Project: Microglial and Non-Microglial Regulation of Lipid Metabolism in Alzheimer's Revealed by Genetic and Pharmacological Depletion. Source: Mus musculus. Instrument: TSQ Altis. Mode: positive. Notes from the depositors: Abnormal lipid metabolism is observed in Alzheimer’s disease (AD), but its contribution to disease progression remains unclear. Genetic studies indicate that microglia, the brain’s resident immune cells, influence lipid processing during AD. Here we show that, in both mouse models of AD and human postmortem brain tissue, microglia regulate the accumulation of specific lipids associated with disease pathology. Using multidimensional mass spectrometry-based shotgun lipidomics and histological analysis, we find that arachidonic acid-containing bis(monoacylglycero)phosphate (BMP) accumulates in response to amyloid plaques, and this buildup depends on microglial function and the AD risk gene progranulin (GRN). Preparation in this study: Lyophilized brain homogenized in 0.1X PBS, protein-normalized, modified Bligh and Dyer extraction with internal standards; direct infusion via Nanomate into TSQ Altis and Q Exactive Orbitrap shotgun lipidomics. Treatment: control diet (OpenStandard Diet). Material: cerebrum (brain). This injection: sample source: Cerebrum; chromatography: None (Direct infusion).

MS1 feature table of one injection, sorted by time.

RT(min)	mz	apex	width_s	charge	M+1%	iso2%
12.81	613.2	3.4e5	34	-	-	-
12.83	888.6	4.2e5	395	-	-	-
12.83	880.9	3.1e5	11	-	-	-
12.84	661.5	4.0e5	31	-	-	-
12.84	666.8	3.3e5	14	-	-	-
12.84	729.3	3.1e5	18	-	-	-
12.84	912.3	3.0e5	9	-	-	-
12.86	826.7	5.3e5	10	-	-	-
12.86	923.4	3.1e5	27	-	-	-
12.86	599.5	3.0e5	7	-	-	-
12.86	668.7	3.0e5	4	-	-	-
12.88	878.8	4.0e5	15	-	-	-
12.88	598.8	3.7e5	6	-	-	-
12.89	934.0	3.2e5	8	-	-	-
12.91	716.6	3.7e5	13	-	-	-
12.91	886.6	3.7e5	24	-	-	-
12.91	896.8	3.3e5	12	-	-	-
12.93	732.8	4.1e5	9	-	-	-
12.93	690.0	3.3e5	10	-	-	-
12.94	670.4	3.2e5	6	-	-	-
